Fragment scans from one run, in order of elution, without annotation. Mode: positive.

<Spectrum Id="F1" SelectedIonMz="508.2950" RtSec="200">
<masses>136.0802 155.0865 183.1534 217.1373 233.1336 244.1697 252.1387 261.1287 337.2256 365.2209</masses>
<heights>425 573 362 524 262 999 360 243 891 425</heights>
</Spectrum>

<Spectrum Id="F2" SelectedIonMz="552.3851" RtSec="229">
<masses>183.1538 184.1562 211.1486 212.1528 229.1591 230.1601 306.2213 324.2293 342.2392 439.2930</masses>
<heights>292 24 409 50 999 129 44 65 34 25</heights>
</Spectrum>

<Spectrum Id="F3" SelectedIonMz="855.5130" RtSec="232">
<masses>263.1442 296.2029 298.1806 360.1960 361.2002 369.2525 397.2466 398.2520 468.3206 496.3135</masses>
<heights>199 76 185 999 149 82 380 114 76 322</heights>
</Spectrum>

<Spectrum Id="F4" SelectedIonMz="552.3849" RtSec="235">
<masses>183.1524 211.1470 212.1510 229.1584 230.1607 306.2179 324.2297 325.2339 342.2395 421.2766</masses>
<heights>212 362 61 999 140 43 70 15 52 14</heights>
</Spectrum>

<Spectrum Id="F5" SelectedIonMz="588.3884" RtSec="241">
<masses>120.0849 183.1526 211.1490 217.1383 231.1764 245.1319 246.1356 324.2301 358.2157 441.3113</masses>
<heights>177 381 617 607 155 999 139 276 465 174</heights>
</Spectrum>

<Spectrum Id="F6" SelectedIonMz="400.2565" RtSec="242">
<masses>112.0907 127.0918 155.0838 169.1115 186.1383 197.1064 214.1329 249.1015 311.1850</masses>
<heights>256 167 299 605 220 527 999 265 363</heights>
</Spectrum>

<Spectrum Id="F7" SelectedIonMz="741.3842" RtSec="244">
<masses>185.0954 209.0958 217.1374 226.1573 233.0995 245.1309 261.0958 263.1423 264.1453 326.1719</masses>
<heights>134 67 204 393 150 134 74 999 132 76</heights>
</Spectrum>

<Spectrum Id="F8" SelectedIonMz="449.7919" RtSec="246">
<masses>155.0874 169.1140 183.1548 197.1087 214.1348 217.1383 413.2323 430.2584 431.2606 441.2240</masses>
<heights>97 268 123 234 250 101 257 999 221 123</heights>
</Spectrum>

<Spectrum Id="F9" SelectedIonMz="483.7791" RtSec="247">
<masses>140.0744 169.1378 197.1334 263.1433 296.2017 310.1436 360.1939 381.2194 395.2693 409.2102</masses>
<heights>185 659 569 999 595 215 386 248 391 205</heights>
</Spectrum>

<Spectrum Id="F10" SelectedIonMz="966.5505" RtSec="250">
<masses>263.1422 264.1443 310.1400 360.1931 361.1962 381.2128 409.2090 480.2808 508.2752 509.2812</masses>
<heights>220 52 56 999 237 72 180 56 205 55</heights>
</Spectrum>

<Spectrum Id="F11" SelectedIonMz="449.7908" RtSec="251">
<masses>112.0917 169.1132 183.1530 197.1077 214.1340 217.1356 413.2295 430.2563 431.2597 441.2244</masses>
<heights>114 223 118 207 335 111 289 999 266 137</heights>
</Spectrum>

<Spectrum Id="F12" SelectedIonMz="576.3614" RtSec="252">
<masses>155.0862 183.1526 231.1739 331.1967 342.2044 356.2037 390.7319 391.2318 404.7290 405.2295</masses>
<heights>210 287 249 215 459 256 783 274 999 452</heights>
</Spectrum>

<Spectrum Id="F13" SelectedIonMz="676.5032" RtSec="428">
<masses>121.1077 149.1387 219.2168 237.2253 268.2698 280.2683 299.2628 311.2632 535.4688 536.4757</masses>
<heights>55 51 48 76 55 104 98 56 999 484</heights>
</Spectrum>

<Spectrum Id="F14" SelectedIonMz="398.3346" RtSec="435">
<masses>128.0748 138.1326 156.0742 166.1252 184.1367 185.1391 212.1307 352.3224 353.3269 398.3291</masses>
<heights>74 72 48 67 277 40 47 999 225 109</heights>
</Spectrum>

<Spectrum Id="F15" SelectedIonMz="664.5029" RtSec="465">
<masses>95.0885 109.1052 207.2138 268.2663 299.2572 521.4577 522.4595 523.4716 524.4749 525.4750</masses>
<heights>45 56 42 168 160 527 244 999 364 56</heights>
</Spectrum>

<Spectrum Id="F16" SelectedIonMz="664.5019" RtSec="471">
<masses>109.1069 268.2673 269.2663 299.2618 300.2708 521.4564 522.4595 523.4715 524.4737 525.4781</masses>
<heights>65 158 82 152 48 554 195 999 349 91</heights>
</Spectrum>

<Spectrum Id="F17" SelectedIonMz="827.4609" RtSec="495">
<masses>365.1970 425.2147 426.2176 427.2150</masses>
<heights>105 999 200 55</heights>
</Spectrum>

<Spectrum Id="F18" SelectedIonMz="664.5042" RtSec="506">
<masses>109.1044 225.2251 237.2236 268.2688 299.2620 521.4562 522.4602 523.4728 524.4771 525.4783</masses>
<heights>54 53 50 125 106 539 247 999 324 66</heights>
</Spectrum>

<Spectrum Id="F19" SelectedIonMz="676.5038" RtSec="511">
<masses>121.1047 219.2156 237.2249 268.2667 280.2645 299.2595 311.2611 535.4697 536.4753 537.4775</masses>
<heights>38 54 109 81 70 62 75 999 433 74</heights>
</Spectrum>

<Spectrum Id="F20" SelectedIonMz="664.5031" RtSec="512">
<masses>109.1052 123.1199 207.2143 268.2668 299.2594 521.4553 522.4592 523.4706 524.4745 525.4711</masses>
<heights>53 39 42 154 128 540 277 999 386 51</heights>
</Spectrum>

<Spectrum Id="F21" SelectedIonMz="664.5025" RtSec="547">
<masses>95.0891 207.2168 225.2243 268.2672 299.2617 521.4577 522.4577 523.4714 524.4750 525.4766</masses>
<heights>27 29 34 125 116 322 172 999 364 59</heights>
</Spectrum>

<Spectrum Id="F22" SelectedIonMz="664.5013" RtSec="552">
<masses>95.0904 109.1051 207.2152 268.2677 299.2603 521.4561 522.4592 523.4717 524.4751 525.4760</masses>
<heights>33 39 38 137 100 298 121 999 372 65</heights>
</Spectrum>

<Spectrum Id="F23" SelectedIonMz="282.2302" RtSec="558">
<masses>106.0731 134.1010 135.1056 210.1312 211.1405</masses>
<heights>90 999 152 355 457</heights>
</Spectrum>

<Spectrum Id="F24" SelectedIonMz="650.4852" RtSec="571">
<masses>211.2115 254.2483 268.2649 285.2443 299.2626 507.4381 508.4410 509.4535 510.4558 511.4628</masses>
<heights>40 63 106 55 67 76 41 999 323 57</heights>
</Spectrum>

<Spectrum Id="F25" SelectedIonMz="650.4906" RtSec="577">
<masses>123.1230 211.2103 254.2541 268.2675 285.2488 299.2633 507.4405 509.4572 510.4617 511.4635</masses>
<heights>47 48 71 80 72 46 109 999 395 66</heights>
</Spectrum>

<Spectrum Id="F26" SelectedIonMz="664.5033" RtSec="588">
<masses>95.0902 109.1057 207.2156 268.2671 299.2616 521.4568 522.4578 523.4720 524.4757 525.4758</masses>
<heights>31 29 29 120 83 116 46 999 313 64</heights>
</Spectrum>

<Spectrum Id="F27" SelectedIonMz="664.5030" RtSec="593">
<masses>109.1050 207.2139 225.2246 268.2685 299.2610 521.4567 522.4604 523.4720 524.4754 525.4760</masses>
<heights>31 32 39 102 111 96 40 999 335 64</heights>
</Spectrum>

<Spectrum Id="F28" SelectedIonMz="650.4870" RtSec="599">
<masses>123.1206 254.2522 268.2682 285.2457 299.2603 507.4409 508.4371 509.4569 510.4571 511.4628</masses>
<heights>37 71 73 59 76 132 37 999 400 77</heights>
</Spectrum>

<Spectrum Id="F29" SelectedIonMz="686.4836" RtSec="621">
<masses>121.1066 219.2167 237.2256 280.2704 311.2613 523.4711 547.4716 548.4766 549.4872 550.4966</masses>
<heights>44 76 159 107 160 65 999 267 421 43</heights>
</Spectrum>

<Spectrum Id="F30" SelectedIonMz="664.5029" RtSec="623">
<masses>109.1059 207.2162 225.2255 268.2669 299.2603 521.4559 522.4586 523.4718 524.4749 525.4740</masses>
<heights>34 44 44 141 110 106 50 999 394 81</heights>
</Spectrum>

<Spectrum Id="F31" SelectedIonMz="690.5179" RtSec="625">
<masses>109.1049 121.1054 237.2244 280.2655 311.2598 547.4703 548.4753 549.4867 550.4888 551.4923</masses>
<heights>58 59 152 120 77 612 246 999 405 88</heights>
</Spectrum>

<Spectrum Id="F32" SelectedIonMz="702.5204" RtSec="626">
<masses>184.0783 195.0087 237.2259 280.2670 294.2850 311.2621 325.2809 561.4873 562.4911 563.4957</masses>
<heights>151 61 70 87 70 106 68 999 466 136</heights>
</Spectrum>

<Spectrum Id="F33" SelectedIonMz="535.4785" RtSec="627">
<masses>249.0731 282.2867 305.1343 361.1953 362.1996 363.1986 417.2556 418.2627 495.2990 496.3036</masses>
<heights>106 45 270 999 248 54 402 131 721 228</heights>
</Spectrum>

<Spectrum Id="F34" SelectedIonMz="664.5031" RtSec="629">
<masses>109.1057 207.2135 225.2238 268.2664 299.2603 521.4558 522.4580 523.4719 524.4751 525.4758</masses>
<heights>25 28 29 127 97 104 52 999 331 74</heights>
</Spectrum>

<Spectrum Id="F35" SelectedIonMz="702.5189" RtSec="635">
<masses>135.1231 184.0785 195.0075 237.2269 294.2832 311.2598 325.2756 561.4865 562.4880 563.4960</masses>
<heights>80 163 90 124 81 109 83 999 459 105</heights>
</Spectrum>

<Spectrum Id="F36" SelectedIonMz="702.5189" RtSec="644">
<masses>223.0672 225.0482 281.0543 285.0126 299.0647 300.0663 355.0718 356.0731 359.0301 561.4880</masses>
<heights>514 403 247 539 720 200 999 387 559 318</heights>
</Spectrum>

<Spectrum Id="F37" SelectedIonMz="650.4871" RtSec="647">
<masses>109.1043 211.2119 254.2532 268.2683 285.2475 299.2636 507.4461 509.4574 510.4584 511.4622</masses>
<heights>27 103 68 59 48 47 25 999 392 61</heights>
</Spectrum>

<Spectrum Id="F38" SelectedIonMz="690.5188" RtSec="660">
<masses>237.2267 280.2693 294.2811 299.2615 311.2638 547.4702 548.4752 549.4888 550.4898 551.4893</masses>
<heights>119 81 61 52 70 456 155 999 382 76</heights>
</Spectrum>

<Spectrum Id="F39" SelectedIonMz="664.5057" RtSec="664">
<masses>207.2137 225.2226 268.2649 299.2612 300.2701 521.4523 522.4589 523.4711 524.4741 525.4769</masses>
<heights>66 52 139 117 29 140 56 999 309 46</heights>
</Spectrum>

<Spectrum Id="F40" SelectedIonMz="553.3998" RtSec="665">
<masses>369.2071 551.3713</masses>
<heights>478 999</heights>
</Spectrum>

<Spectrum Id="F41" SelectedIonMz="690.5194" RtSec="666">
<masses>109.1053 121.1051 237.2229 251.2381 280.2655 547.4681 548.4747 549.4844 550.4878 551.4865</masses>
<heights>74 74 120 96 111 487 259 999 453 82</heights>
</Spectrum>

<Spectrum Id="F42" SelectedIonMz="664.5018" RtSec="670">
<masses>95.0915 225.2240 268.2698 299.2628 521.4540 522.4532 523.4694 524.4729 525.4761 661.4666</masses>
<heights>44 55 108 98 136 66 999 395 64 82</heights>
</Spectrum>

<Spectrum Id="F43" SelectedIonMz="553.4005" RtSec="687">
<masses>263.2003 312.1759 313.1824 314.1862 315.1812 551.3780</masses>
<heights>64 32 999 152 51 12</heights>
</Spectrum>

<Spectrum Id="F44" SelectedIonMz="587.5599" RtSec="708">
<masses>282.1674 306.1295 362.1861 418.2511 419.2573 474.3111 475.3136 476.3236 530.3735 531.3738</masses>
<heights>37 68 148 355 57 999 318 44 267 95</heights>
</Spectrum>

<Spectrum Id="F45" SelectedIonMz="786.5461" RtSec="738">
<masses>123.0951 124.0912 125.0879 439.2013 495.2651 496.2681 551.3237 552.3254 607.3890 608.3902</masses>
<heights>166 999 87 172 421 160 363 122 245 88</heights>
</Spectrum>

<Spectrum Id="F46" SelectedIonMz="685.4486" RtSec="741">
<masses>496.2674 497.2719</masses>
<heights>705 999</heights>
</Spectrum>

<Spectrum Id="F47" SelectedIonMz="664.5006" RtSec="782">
<masses>109.1063 123.1184 225.2256 268.2675 299.2617 521.4539 522.4537 523.4714 524.4743 525.4812</masses>
<heights>71 64 55 149 91 187 77 999 357 67</heights>
</Spectrum>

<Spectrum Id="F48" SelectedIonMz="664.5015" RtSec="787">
<masses>207.2157 225.2249 268.2676 269.2681 299.2596 521.4575 522.4591 523.4716 524.4744 525.4770</masses>
<heights>37 51 139 33 87 162 75 999 389 80</heights>
</Spectrum>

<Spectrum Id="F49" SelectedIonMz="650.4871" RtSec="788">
<masses>123.1261 211.2079 254.2535 268.2659 285.2466 299.2578 509.4570 510.4593 511.4634</masses>
<heights>26 92 50 100 33 53 999 251 52</heights>
</Spectrum>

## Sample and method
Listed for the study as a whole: Xanthomonas retroflexus, Paenibacillus amylolyticus
Instrument: microTOF LC
Extract: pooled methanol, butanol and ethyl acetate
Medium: 50% tryptic soy agar
Time: 48 h
Data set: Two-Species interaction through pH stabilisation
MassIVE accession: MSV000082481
